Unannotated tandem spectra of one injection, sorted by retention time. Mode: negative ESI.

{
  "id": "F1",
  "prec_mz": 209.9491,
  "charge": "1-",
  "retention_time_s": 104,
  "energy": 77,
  "peak_list": [[209.9492, 263], [61.9884, 999]]
}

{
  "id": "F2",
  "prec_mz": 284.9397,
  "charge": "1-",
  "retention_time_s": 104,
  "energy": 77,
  "peak_list": [[225.1608, 124], [122.9760, 91], [83.0504, 34], [79.9574, 38], [61.9884, 69], [59.0139, 999]]
}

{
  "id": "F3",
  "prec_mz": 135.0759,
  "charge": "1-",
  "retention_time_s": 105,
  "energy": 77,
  "peak_list": [[135.0760, 999], [109.9421, 917], [107.0503, 68], [106.0774, 29], [99.9259, 82], [93.0345, 30], [91.0553, 37], [80.9652, 110], [79.9573, 68], [66.0098, 40], [61.9883, 197], [41.9985, 29]]
}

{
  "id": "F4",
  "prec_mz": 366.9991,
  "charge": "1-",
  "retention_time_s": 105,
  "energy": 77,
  "peak_list": [[317.1531, 136], [284.2691, 168], [190.9489, 197], [188.9512, 661], [146.9589, 336], [144.9616, 961], [122.9761, 155], [79.9574, 234], [61.9884, 999], [59.0139, 353]]
}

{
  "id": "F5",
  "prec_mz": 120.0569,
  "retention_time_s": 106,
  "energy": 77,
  "peak_list": [[120.0570, 999], [100.0018, 10], [91.0586, 107], [79.9575, 109], [75.0639, 14], [72.9166, 10], [61.9884, 248], [60.9885, 12], [55.9744, 9], [48.0630, 9], [45.9935, 13]]
}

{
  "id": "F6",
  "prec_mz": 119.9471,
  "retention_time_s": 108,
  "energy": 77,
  "peak_list": [[119.9471, 95], [92.0507, 34], [91.0586, 278], [79.9574, 344], [61.9884, 999], [45.9935, 35]]
}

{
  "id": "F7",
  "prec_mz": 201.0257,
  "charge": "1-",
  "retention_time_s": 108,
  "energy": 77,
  "peak_list": [[201.0252, 90], [169.0061, 84], [157.0356, 78], [135.9451, 33], [116.9288, 42], [62.9642, 42], [61.9884, 38], [59.0139, 999]]
}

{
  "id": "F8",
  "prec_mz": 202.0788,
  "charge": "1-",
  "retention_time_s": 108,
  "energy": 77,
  "peak_list": [[183.1699, 67], [158.9772, 55], [146.0368, 63], [132.0824, 77], [121.0884, 62], [121.0295, 999], [117.9287, 144], [61.9884, 230], [59.0138, 892]]
}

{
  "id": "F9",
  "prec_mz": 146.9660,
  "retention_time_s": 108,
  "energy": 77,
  "peak_list": [[61.9883, 999]]
}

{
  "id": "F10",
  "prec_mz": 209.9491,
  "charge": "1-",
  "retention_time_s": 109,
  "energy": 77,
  "peak_list": [[209.9491, 247], [61.9884, 999]]
}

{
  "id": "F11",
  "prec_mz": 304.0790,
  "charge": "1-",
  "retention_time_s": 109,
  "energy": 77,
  "peak_list": [[61.9883, 999]]
}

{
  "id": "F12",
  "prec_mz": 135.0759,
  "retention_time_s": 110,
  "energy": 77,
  "peak_list": [[135.0760, 782], [122.0372, 31], [109.9421, 999], [107.0503, 64], [106.0775, 38], [99.9259, 97], [93.0345, 37], [80.9653, 222], [79.9575, 105], [66.0097, 65], [65.0145, 37], [61.9884, 212]]
}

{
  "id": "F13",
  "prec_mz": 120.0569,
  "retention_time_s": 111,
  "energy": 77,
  "peak_list": [[120.0569, 999], [91.0586, 139], [79.9574, 221], [61.9883, 718]]
}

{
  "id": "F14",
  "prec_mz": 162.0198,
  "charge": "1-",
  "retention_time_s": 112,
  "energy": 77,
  "peak_list": [[136.0074, 728], [119.0503, 35], [118.9926, 201], [80.9652, 167], [79.9573, 150], [61.9883, 999], [45.9935, 36]]
}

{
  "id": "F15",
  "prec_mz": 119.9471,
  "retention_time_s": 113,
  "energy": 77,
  "peak_list": [[119.9470, 80], [91.0585, 118], [79.9574, 300], [61.9883, 999], [45.9934, 32]]
}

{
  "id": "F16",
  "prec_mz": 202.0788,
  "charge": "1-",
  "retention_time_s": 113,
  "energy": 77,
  "peak_list": [[165.0570, 58], [121.0887, 143], [121.0296, 999], [117.9289, 221], [66.9763, 70], [61.9884, 199], [59.0138, 924]]
}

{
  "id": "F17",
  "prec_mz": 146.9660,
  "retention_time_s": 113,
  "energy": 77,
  "peak_list": [[61.9883, 999]]
}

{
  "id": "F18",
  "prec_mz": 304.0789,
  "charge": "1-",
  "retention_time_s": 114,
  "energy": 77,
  "peak_list": [[61.9884, 999]]
}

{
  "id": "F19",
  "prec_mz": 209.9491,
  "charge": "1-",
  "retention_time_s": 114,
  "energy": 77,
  "peak_list": [[209.9490, 246], [61.9883, 999]]
}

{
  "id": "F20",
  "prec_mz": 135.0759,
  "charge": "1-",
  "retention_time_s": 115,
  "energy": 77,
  "peak_list": [[135.0760, 679], [109.9421, 999], [108.0218, 40], [107.0503, 82], [99.9259, 77], [92.0254, 43], [91.0555, 37], [80.9653, 123], [79.9574, 99], [66.0098, 84], [65.0145, 56], [61.9884, 222]]
}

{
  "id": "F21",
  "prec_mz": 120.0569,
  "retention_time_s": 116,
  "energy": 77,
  "peak_list": [[120.0569, 883], [91.0585, 99], [79.9574, 298], [61.9884, 999], [45.9935, 36]]
}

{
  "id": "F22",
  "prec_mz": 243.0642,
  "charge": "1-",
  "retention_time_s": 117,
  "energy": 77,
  "peak_list": [[226.1530, 545], [182.1627, 373], [135.9454, 119], [79.9574, 151], [70.0125, 82], [69.9465, 83], [68.9984, 75], [61.9884, 999], [59.0138, 436], [55.0731, 76]]
}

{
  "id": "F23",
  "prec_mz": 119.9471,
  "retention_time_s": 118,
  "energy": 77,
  "peak_list": [[119.9470, 76], [91.0586, 174], [79.9574, 483], [61.9884, 999], [45.9934, 39]]
}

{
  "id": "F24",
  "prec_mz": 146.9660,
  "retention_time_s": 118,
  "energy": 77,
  "peak_list": [[61.9884, 999], [45.9935, 33]]
}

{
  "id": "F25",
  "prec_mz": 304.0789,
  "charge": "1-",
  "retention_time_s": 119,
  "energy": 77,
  "peak_list": [[61.9884, 999]]
}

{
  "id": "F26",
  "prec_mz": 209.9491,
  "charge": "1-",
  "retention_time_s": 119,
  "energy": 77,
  "peak_list": [[209.9491, 260], [154.9475, 373], [76.9700, 141], [61.9883, 999], [59.0139, 40]]
}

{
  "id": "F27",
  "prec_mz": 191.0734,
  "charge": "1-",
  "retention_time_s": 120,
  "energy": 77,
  "peak_list": [[191.0732, 999], [146.9589, 33], [117.0365, 923], [101.0416, 83], [71.0139, 59]]
}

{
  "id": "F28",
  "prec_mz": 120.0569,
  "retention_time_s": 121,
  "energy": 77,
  "peak_list": [[120.0570, 999], [93.0347, 18], [92.0507, 45], [91.0586, 142], [89.9657, 20], [79.9574, 466], [76.9701, 16], [61.9884, 124]]
}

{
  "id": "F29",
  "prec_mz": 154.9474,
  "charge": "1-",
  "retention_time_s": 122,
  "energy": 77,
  "peak_list": [[154.9475, 999], [111.0008, 93], [94.9807, 25], [76.9701, 209], [59.0139, 329]]
}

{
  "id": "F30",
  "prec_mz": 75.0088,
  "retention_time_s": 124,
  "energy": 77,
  "peak_list": [[75.0088, 999], [72.9932, 18]]
}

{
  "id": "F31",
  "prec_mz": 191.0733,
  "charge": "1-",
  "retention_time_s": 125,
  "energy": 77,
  "peak_list": [[191.0732, 999], [117.0365, 838], [101.0415, 77], [71.0139, 36], [59.0139, 32]]
}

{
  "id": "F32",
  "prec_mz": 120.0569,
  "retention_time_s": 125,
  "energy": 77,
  "peak_list": [[120.0569, 999], [93.0347, 20], [92.0506, 27], [91.0585, 137], [79.9574, 545], [61.9883, 164], [45.9934, 19]]
}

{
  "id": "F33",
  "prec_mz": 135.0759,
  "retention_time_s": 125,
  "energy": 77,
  "peak_list": [[135.0760, 629], [109.9421, 999], [108.0454, 44], [108.0214, 31], [107.0503, 30], [92.0255, 40], [91.0554, 44], [80.9651, 46], [66.0098, 98], [62.9720, 129]]
}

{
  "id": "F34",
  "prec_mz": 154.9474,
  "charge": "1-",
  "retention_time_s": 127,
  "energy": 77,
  "peak_list": [[154.9475, 999], [111.0009, 80], [94.9807, 29], [76.9701, 234], [59.0139, 348], [41.9985, 12], [40.0193, 13]]
}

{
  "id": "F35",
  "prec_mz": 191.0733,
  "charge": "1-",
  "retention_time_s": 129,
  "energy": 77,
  "peak_list": [[191.0732, 999], [117.0366, 835], [101.0416, 83], [71.0139, 51]]
}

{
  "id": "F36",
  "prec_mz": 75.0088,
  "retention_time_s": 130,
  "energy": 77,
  "peak_list": [[75.0088, 999], [72.9932, 21]]
}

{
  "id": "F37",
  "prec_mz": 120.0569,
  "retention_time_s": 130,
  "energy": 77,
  "peak_list": [[120.0570, 999], [108.0219, 48], [95.0141, 21], [93.0346, 106], [91.0587, 125], [79.9574, 587], [65.0145, 18], [61.9884, 226]]
}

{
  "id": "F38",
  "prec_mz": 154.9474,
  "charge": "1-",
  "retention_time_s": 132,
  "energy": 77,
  "peak_list": [[154.9475, 999], [136.9369, 9], [111.0818, 8], [111.0007, 56], [94.9805, 21], [85.0042, 7], [76.9701, 235], [59.0139, 243], [41.9985, 10]]
}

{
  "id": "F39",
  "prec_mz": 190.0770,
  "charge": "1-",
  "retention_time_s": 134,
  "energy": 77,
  "peak_list": [[146.9589, 46], [124.0076, 42], [117.0365, 999], [101.0416, 87], [79.9574, 117], [71.0139, 52]]
}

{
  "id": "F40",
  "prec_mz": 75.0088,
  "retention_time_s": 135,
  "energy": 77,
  "peak_list": [[75.0088, 999], [72.9931, 22]]
}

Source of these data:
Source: Mus musculus
MS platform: Thermo orbitrap exploris 240
Sample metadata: genotype: MBC knockout; treatment: 13C-labelled BCAA (Leu, Ile, Val) tracer; material: differentiated brown adipocytes; time: 24 h; Cell; chromatography: HILIC; ACQUITY UPLC BEH Amide (100 × 2.1mm, 1.7um)
Dataset: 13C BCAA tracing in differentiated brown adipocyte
